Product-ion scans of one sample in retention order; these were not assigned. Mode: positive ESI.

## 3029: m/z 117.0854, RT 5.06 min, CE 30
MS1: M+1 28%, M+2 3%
m/z (Th)	75.063	89.090	107.101	117.085
Relative	18	93	25	999

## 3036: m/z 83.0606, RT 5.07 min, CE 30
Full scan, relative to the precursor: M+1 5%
m/z (Th)	56.050	83.061
Relative	24	999

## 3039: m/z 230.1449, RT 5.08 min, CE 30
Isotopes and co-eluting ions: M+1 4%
m/z (Th)	114.067	117.085
Relative	977	999

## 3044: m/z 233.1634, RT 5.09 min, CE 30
m/z (Th)	117.085
Relative	999

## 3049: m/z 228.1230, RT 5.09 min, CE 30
m/z (Th)	95.085	114.067	115.070	175.148
Relative	26	999	724	24

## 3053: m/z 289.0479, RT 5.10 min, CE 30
m/z (Th)	175.991	193.999	289.048
Relative	38	999	809

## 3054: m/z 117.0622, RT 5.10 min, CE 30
m/z (Th)	75.064	89.090	107.101
Relative	112	999	136

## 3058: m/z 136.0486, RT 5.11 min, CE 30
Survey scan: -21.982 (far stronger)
m/z (Th)	50.034	100.907	109.938	136.048
Relative	828	847	843	999

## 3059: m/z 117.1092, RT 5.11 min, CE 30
m/z (Th)	75.063	89.090	107.101
Relative	100	999	123

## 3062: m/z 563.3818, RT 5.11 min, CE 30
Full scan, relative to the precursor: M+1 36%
m/z (Th)	114.066
Relative	999

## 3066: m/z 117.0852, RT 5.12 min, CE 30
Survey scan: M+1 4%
m/z (Th)	75.064	89.090	107.101	117.085
Relative	20	112	9	999

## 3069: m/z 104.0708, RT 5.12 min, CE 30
m/z (Th)	62.929	104.071
Relative	999	37

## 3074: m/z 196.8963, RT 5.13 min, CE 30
m/z (Th)	197.131	197.173	197.208	197.216
Relative	8	999	6	9

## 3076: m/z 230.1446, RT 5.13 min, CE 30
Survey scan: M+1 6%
m/z (Th)	114.066	117.085
Relative	951	999

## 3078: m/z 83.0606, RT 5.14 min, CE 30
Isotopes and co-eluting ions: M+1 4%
m/z (Th)	56.050	83.061
Relative	21	999

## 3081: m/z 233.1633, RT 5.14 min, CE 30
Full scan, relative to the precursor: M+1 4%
m/z (Th)	117.085
Relative	999

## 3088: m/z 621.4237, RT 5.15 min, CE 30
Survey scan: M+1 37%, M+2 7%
m/z (Th)	114.066
Relative	999

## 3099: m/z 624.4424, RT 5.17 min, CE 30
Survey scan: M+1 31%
m/z (Th)	117.085
Relative	999

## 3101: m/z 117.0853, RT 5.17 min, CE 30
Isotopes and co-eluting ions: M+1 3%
m/z (Th)	75.063	89.090	107.101	117.085
Relative	10	104	7	999

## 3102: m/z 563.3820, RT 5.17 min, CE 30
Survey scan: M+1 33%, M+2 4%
m/z (Th)	114.066
Relative	999

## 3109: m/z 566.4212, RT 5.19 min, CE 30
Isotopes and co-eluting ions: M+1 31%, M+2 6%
m/z (Th)	59.061	117.085
Relative	999	664

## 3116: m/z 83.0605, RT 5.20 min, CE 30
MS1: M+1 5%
m/z (Th)	56.050	83.061
Relative	22	999

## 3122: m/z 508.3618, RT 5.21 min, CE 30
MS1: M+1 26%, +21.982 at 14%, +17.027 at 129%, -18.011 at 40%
m/z (Th)	59.061	76.040	97.101	145.102	159.117	171.118	173.134	200.130	213.165	227.180	241.195	253.196	255.212	281.229	379.300	454.332	472.344
Relative	999	26	26	37	35	23	22	24	32	48	38	73	28	21	160	451	111

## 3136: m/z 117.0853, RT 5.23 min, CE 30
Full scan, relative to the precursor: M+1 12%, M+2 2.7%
m/z (Th)	75.064	89.090	107.101	117.085
Relative	10	96	24	999

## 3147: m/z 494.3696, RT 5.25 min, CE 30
m/z (Th)	58.085	76.039	81.071	91.930	112.088	120.066	189.830	310.265	320.247	338.257	396.327	406.794	412.285	413.289	431.299	441.303	458.331
Relative	47	71	49	45	43	61	47	50	68	173	72	47	72	999	76	64	92

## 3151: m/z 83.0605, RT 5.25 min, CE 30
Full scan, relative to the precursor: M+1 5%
m/z (Th)	56.050	83.061
Relative	23	999

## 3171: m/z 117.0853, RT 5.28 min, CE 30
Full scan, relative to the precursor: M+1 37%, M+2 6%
m/z (Th)	68.907	74.097	89.091	107.101	117.085
Relative	9	11	96	14	999

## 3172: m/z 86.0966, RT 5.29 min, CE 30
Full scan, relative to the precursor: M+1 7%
m/z (Th)	69.070	86.097
Relative	72	999

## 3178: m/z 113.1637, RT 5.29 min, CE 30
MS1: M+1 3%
m/z (Th)	70.065	96.081
Relative	999	851

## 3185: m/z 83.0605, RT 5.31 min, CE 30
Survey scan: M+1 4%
m/z (Th)	56.050	83.061
Relative	20	999

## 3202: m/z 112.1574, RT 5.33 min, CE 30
m/z (Th)	73.002	89.905
Relative	860	999

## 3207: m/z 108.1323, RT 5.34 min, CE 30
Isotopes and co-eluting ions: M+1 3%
m/z (Th)	58.066	59.073	60.081	61.087	108.132
Relative	16	7	128	79	999

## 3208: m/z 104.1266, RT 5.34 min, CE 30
m/z (Th)	58.065	59.073	60.081	104.128
Relative	78	23	999	29

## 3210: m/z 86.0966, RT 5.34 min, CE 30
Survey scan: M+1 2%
m/z (Th)	69.070	86.097
Relative	70	999

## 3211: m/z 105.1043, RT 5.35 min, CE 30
m/z (Th)	58.065	59.069	60.081	61.084
Relative	56	84	715	999

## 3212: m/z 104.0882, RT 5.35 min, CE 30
m/z (Th)	58.065	59.073	60.081	104.086
Relative	77	23	999	30

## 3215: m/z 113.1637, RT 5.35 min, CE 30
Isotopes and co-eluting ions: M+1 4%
m/z (Th)	66.116	69.137	113.164
Relative	14	242	999

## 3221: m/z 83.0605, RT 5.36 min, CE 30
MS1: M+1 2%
m/z (Th)	56.050	83.061
Relative	22	999

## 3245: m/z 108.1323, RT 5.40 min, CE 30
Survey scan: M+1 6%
m/z (Th)	58.065	59.073	60.081	61.087	108.132
Relative	20	5	114	74	999

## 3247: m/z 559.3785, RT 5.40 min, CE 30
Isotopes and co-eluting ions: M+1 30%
m/z (Th)	140.038	196.813	196.835	215.180	222.080	243.928	304.186	321.260	339.269	343.231	478.300
Relative	285	45	117	30	29	21	29	49	103	23	999

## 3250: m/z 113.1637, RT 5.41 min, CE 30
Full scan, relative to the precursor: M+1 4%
m/z (Th)	66.116	69.137	113.164
Relative	13	260	999

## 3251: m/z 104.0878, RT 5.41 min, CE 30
m/z (Th)	58.065	59.073	60.081	62.929
Relative	76	24	999	21

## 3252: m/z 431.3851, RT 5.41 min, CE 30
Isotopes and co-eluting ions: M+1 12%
m/z (Th)	81.070	95.086	97.101	168.049	285.003	385.229	413.740
Relative	999	879	662	723	655	762	774

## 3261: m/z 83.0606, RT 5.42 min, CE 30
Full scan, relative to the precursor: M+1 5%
m/z (Th)	56.050	83.061
Relative	20	999

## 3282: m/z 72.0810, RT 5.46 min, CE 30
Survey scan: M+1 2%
m/z (Th)	55.055	72.081
Relative	19	999

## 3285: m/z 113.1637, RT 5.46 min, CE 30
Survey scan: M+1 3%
m/z (Th)	70.065	96.029	96.081
Relative	999	198	934

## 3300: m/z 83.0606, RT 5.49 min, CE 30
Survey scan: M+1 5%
m/z (Th)	56.050	83.061
Relative	21	999

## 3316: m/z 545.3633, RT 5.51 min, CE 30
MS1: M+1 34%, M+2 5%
m/z (Th)	86.097	125.000	126.022	161.133	175.149	184.074	185.077	201.165	208.065	215.180	321.258	339.269	464.284	482.295	527.350	545.360
Relative	56	24	97	25	27	492	102	59	44	48	27	76	999	48	46	149

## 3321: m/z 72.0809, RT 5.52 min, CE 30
m/z (Th)	55.055	72.081
Relative	17	999

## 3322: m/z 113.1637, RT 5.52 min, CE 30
m/z (Th)	65.664	69.137	70.065	96.081	113.164
Relative	10	261	22	16	999

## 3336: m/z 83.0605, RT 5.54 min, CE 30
m/z (Th)	56.050	83.061
Relative	22	999

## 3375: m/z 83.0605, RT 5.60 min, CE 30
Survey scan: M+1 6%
m/z (Th)	56.050	83.061
Relative	22	999

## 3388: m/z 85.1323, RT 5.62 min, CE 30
m/z (Th)	66.116	68.130	85.132
Relative	472	999	466

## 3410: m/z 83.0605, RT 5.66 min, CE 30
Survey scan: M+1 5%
m/z (Th)	56.050	83.061
Relative	24	999

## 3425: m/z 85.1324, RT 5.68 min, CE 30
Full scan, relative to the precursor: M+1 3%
m/z (Th)	66.116	68.130	85.132
Relative	470	999	481

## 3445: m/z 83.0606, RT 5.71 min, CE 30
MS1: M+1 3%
m/z (Th)	56.050	83.061
Relative	24	999

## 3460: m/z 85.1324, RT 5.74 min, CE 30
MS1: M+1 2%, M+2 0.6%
m/z (Th)	66.116	68.130	85.132
Relative	485	999	460

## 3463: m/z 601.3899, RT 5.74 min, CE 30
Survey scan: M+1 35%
m/z (Th)	145.102	159.118	213.164	225.164	239.181	251.180	253.195	267.211	279.212	321.260	349.291	359.272	377.285	502.300	520.312	538.324	556.330
Relative	43	35	43	22	20	36	45	165	54	73	137	47	275	999	196	110	44

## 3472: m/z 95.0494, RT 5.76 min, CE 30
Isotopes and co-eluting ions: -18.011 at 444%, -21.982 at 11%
m/z (Th)	67.055	95.049
Relative	157	999

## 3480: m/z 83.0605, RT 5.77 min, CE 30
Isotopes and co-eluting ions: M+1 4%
m/z (Th)	56.050	83.061
Relative	16	999

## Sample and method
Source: Homo sapiens
Instrument: Thermo Q Exactive Plus Orbitrap
Method: HILIC, positive mode
Time: time point 17
Material: jejunum lumen supernatant
Sample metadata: factor: Time point 17
Study: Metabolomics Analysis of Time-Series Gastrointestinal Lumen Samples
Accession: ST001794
